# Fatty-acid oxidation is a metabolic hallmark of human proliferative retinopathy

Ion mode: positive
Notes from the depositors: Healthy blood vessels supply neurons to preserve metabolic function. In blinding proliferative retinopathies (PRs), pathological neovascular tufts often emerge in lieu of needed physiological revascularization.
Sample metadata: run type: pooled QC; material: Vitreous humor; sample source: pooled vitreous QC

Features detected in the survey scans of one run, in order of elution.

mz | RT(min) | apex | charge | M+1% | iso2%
333.046 | 2.79 | 9.7e4 | - | - | -
204.077 | 2.79 | 9.0e4 | - | - | -
203.107 | 2.79 | 8.7e4 | - | - | -
344.208 | 2.80 | 6.2e5 | 1 | 17 | -
410.040 | 2.80 | 1.3e5 | - | - | -
132.081 | 2.80 | 1.0e5 | - | - | -
103.039 | 2.80 | 1.0e5 | - | - | -
111.008 | 2.80 | 9.0e4 | - | - | -
159.029 | 2.80 | 9.0e4 | - | - | -
95.013 | 2.81 | 1.0e6 | - | - | -
542.100 | 2.81 | 2.3e5 | - | - | -
87.044 | 2.81 | 2.1e5 | - | - | -
589.230 | 2.81 | 1.4e5 | - | - | -
215.090 | 2.81 | 8.7e4 | - | - | -
113.024 | 2.81 | 2.4e5 | - | - | -
381.312 | 2.81 | 1.8e5 | - | - | -
179.128 | 2.81 | 9.1e4 | - | - | -
117.091 | 2.82 | 1.9e5 | - | - | -
216.160 | 2.82 | 8.1e4 | - | - | -
237.007 | 2.83 | 8.4e5 | - | - | -
314.984 | 2.83 | 1.6e5 | - | - | -
85.076 | 2.84 | 8.4e5 | - | - | -
193.144 | 2.84 | 2.3e5 | - | - | -
110.072 | 2.84 | 2.2e5 | - | - | -
123.081 | 2.84 | 2.1e5 | - | - | -
156.102 | 2.84 | 2.0e5 | - | - | -
172.072 | 2.84 | 1.6e5 | - | - | -
125.071 | 2.84 | 1.2e5 | - | - | -
101.071 | 2.84 | 1.1e5 | - | - | -
468.391 | 2.84 | 1.1e5 | - | - | -
214.095 | 2.84 | 8.9e4 | - | - | -
255.017 | 2.86 | 3.5e5 | 1 | 10 | -
162.067 | 2.86 | 1.6e5 | - | - | -
82.053 | 2.87 | 6.8e5 | - | - | -
123.079 | 2.87 | 5.9e5 | - | - | -
81.045 | 2.87 | 2.0e5 | - | - | -
127.039 | 2.88 | 1.1e5 | - | - | -
151.168 | 2.88 | 8.0e4 | - | - | -
245.096 | 2.88 | 1.1e5 | - | - | -
207.059 | 2.88 | 1.1e5 | - | - | -
234.134 | 2.94 | 8.7e4 | - | - | -
149.027 | 2.95 | 1.7e5 | - | - | -
159.031 | 2.95 | 1.5e5 | - | - | -
419.976 | 2.95 | 8.8e4 | - | - | -
214.086 | 2.95 | 7.9e4 | - | - | -
540.085 | 2.95 | 7.2e5 | - | - | -
589.230 | 2.95 | 4.6e5 | - | - | -
542.100 | 2.95 | 2.7e5 | - | - | -
348.057 | 2.95 | 2.1e5 | - | - | -
415.318 | 2.95 | 1.5e5 | - | - | -
637.307 | 2.95 | 1.4e5 | - | - | -
383.094 | 2.95 | 9.2e4 | - | - | -
341.998 | 2.96 | 1.2e5 | - | - | -
275.058 | 2.98 | 2.4e5 | - | - | -
189.076 | 2.98 | 1.3e5 | - | - | -
142.087 | 3.00 | 8.8e4 | - | - | -
372.130 | 3.01 | 5.8e5 | - | - | -
183.042 | 3.01 | 3.5e5 | - | - | -
259.093 | 3.01 | 2.5e5 | - | - | -
353.215 | 3.01 | 9.6e4 | - | - | -
127.050 | 3.02 | 1.3e6 | - | - | -
197.129 | 3.02 | 2.8e5 | - | - | -
196.085 | 3.02 | 1.1e5 | - | - | -
214.085 | 3.02 | 9.8e4 | - | - | -
342.050 | 3.02 | 8.8e4 | - | - | -
85.076 | 3.02 | 4.2e5 | - | - | -
247.046 | 3.02 | 9.3e4 | - | - | -
282.083 | 3.03 | 1.6e6 | 1 | 10 | 2
199.064 | 3.03 | 2.2e5 | - | - | -
181.053 | 3.04 | 5.1e5 | - | - | -
265.056 | 3.04 | 2.4e5 | - | - | -
124.043 | 3.04 | 1.1e5 | - | - | -
186.113 | 3.04 | 8.6e4 | - | - | -
377.254 | 3.04 | 8.1e4 | - | - | -
295.049 | 3.05 | 4.1e5 | - | - | -
234.098 | 3.05 | 2.0e5 | - | - | -
224.031 | 3.05 | 1.3e5 | - | - | -
123.079 | 3.06 | 3.1e5 | - | - | -
277.119 | 3.06 | 2.8e5 | 1 | 17 | -
373.133 | 3.06 | 1.0e5 | - | - | -
143.034 | 3.07 | 1.3e5 | - | - | -
165.112 | 3.07 | 1.3e5 | - | - | -
315.145 | 3.08 | 1.4e5 | - | - | -
297.134 | 3.08 | 1.7e5 | - | - | -
173.045 | 3.08 | 1.6e5 | - | - | -
191.055 | 3.08 | 1.4e5 | - | - | -
91.039 | 3.08 | 8.5e4 | - | - | -
120.011 | 3.09 | 5.5e5 | - | - | -
192.033 | 3.10 | 4.1e5 | - | - | -
152.006 | 3.10 | 2.4e5 | - | - | -
153.003 | 3.10 | 1.7e5 | - | - | -
340.107 | 3.10 | 9.9e4 | - | - | -
85.076 | 3.11 | 3.7e5 | - | - | -
172.097 | 3.11 | 1.1e5 | - | - | -
183.042 | 3.12 | 1.7e5 | - | - | -
228.984 | 3.12 | 1.2e5 | - | - | -
200.092 | 3.13 | 1.8e5 | - | - | -
224.027 | 3.13 | 9.5e4 | - | - | -
366.068 | 3.14 | 3.6e5 | 1 | 15 | -
540.085 | 3.14 | 1.2e5 | - | - | -
214.095 | 3.14 | 1.0e5 | - | - | -
384.078 | 3.15 | 2.0e5 | - | - | -
666.135 | 3.15 | 1.3e5 | 1 | 58 | -
632.173 | 3.15 | 1.2e5 | - | - | -
195.032 | 3.15 | 1.2e5 | - | - | -
301.005 | 3.16 | 3.3e5 | - | - | -
144.048 | 3.17 | 1.4e5 | - | - | -
133.050 | 3.19 | 2.6e5 | - | - | -
220.113 | 3.19 | 8.8e4 | - | - | -
85.076 | 3.20 | 3.3e5 | - | - | -
110.072 | 3.21 | 8.7e4 | - | - | -
211.145 | 3.22 | 4.2e5 | - | - | -
184.097 | 3.22 | 1.7e5 | - | - | -
144.102 | 3.22 | 1.2e5 | - | - | -
259.190 | 3.23 | 6.0e5 | 1 | 14 | -
202.108 | 3.23 | 5.2e5 | 1 | 11 | -
366.068 | 3.23 | 3.0e5 | - | - | -
332.135 | 3.23 | 8.0e4 | - | - | -
245.077 | 3.24 | 9.0e5 | 1 | 12 | -
194.049 | 3.24 | 3.7e5 | - | - | -
154.061 | 3.24 | 1.1e5 | - | - | -
88.039 | 3.25 | 1.4e5 | - | - | -
90.055 | 3.25 | 1.3e5 | - | - | -
128.071 | 3.25 | 1.3e5 | - | - | -
216.148 | 3.25 | 1.1e5 | - | - | -
166.054 | 3.25 | 1.1e5 | - | - | -
220.123 | 3.25 | 9.8e4 | - | - | -
128.131 | 3.25 | 8.0e4 | - | - | -
114.032 | 3.26 | 1.2e5 | - | - | -
194.103 | 3.26 | 9.8e4 | - | - | -
153.003 | 3.28 | 1.4e5 | - | - | -
512.417 | 3.29 | 1.2e5 | - | - | -
130.050 | 3.29 | 2.7e5 | - | - | -
384.078 | 3.29 | 1.2e5 | - | - | -
81.045 | 3.30 | 2.4e5 | - | - | -
174.137 | 3.30 | 1.7e5 | - | - | -
113.037 | 3.31 | 1.4e5 | - | - | -
214.086 | 3.33 | 1.1e5 | - | - | -
401.255 | 3.33 | 1.1e5 | - | - | -
366.068 | 3.34 | 7.8e5 | - | - | -
182.076 | 3.34 | 5.3e5 | - | - | -
123.081 | 3.34 | 1.7e5 | - | - | -
114.055 | 3.34 | 1.3e5 | - | - | -
401.291 | 3.34 | 8.7e4 | - | - | -
299.270 | 3.35 | 1.2e5 | - | - | -
85.076 | 3.36 | 4.6e5 | - | - | -
182.070 | 3.36 | 8.8e4 | - | - | -
142.025 | 3.38 | 2.8e5 | - | - | -
365.270 | 3.38 | 9.8e4 | - | - | -
383.280 | 3.38 | 9.0e4 | - | - | -
85.076 | 3.40 | 5.7e5 | - | - | -
123.080 | 3.40 | 4.4e5 | - | - | -
110.072 | 3.40 | 1.0e5 | - | - | -
132.102 | 3.41 | 1.4e5 | - | - | -
152.065 | 3.42 | 1.8e5 | - | - | -
214.096 | 3.42 | 1.0e5 | - | - | -
150.068 | 3.43 | 5.9e5 | - | - | -
143.959 | 3.43 | 1.3e5 | - | - | -
99.512 | 3.43 | 1.2e5 | - | - | -
167.057 | 3.43 | 7.3e5 | - | - | -
166.087 | 3.43 | 9.0e4 | - | - | -
184.986 | 3.44 | 5.4e5 | 1 | 6 | 36
153.003 | 3.45 | 1.2e5 | - | - | -
192.102 | 3.45 | 1.1e5 | - | - | -
366.068 | 3.47 | 5.2e5 | - | - | -
141.984 | 3.47 | 1.1e5 | - | - | -
182.082 | 3.47 | 8.2e4 | - | - | -
275.058 | 3.48 | 2.5e5 | - | - | -
237.024 | 3.49 | 8.6e4 | - | - | -
192.069 | 3.49 | 8.9e4 | - | - | -
266.105 | 3.50 | 9.2e5 | - | - | -
111.020 | 3.50 | 4.1e5 | - | - | -
208.064 | 3.50 | 2.7e5 | - | - | -
272.061 | 3.50 | 1.6e5 | - | - | -
249.078 | 3.50 | 8.8e4 | - | - | -
159.046 | 3.50 | 8.5e4 | - | - | -
144.066 | 3.52 | 3.0e5 | - | - | -
238.108 | 3.52 | 2.3e5 | 1 | 18 | -
366.068 | 3.53 | 6.6e5 | - | - | -
85.076 | 3.53 | 2.6e5 | - | - | -
123.081 | 3.53 | 1.7e5 | - | - | -
203.036 | 3.54 | 8.1e4 | - | - | -
139.988 | 3.55 | 2.7e5 | - | - | -
265.109 | 3.55 | 2.1e5 | - | - | -
112.018 | 3.55 | 1.6e5 | - | - | -
142.087 | 3.56 | 1.0e5 | - | - | -
123.080 | 3.57 | 1.3e5 | - | - | -
85.076 | 3.58 | 1.6e5 | - | - | -
671.178 | 3.58 | 1.1e5 | - | - | -
214.085 | 3.58 | 9.4e4 | - | - | -
86.060 | 3.59 | 9.6e5 | - | - | -
159.052 | 3.59 | 2.5e5 | - | - | -
254.103 | 3.59 | 1.9e5 | - | - | -
399.023 | 3.59 | 1.5e5 | - | - | -
231.068 | 3.59 | 1.3e5 | - | - | -
174.957 | 3.59 | 1.2e5 | - | - | -
123.081 | 3.59 | 9.7e4 | - | - | -
208.097 | 3.59 | 8.2e4 | - | - | -
146.081 | 3.60 | 3.4e5 | - | - | -
116.046 | 3.60 | 1.9e5 | - | - | -
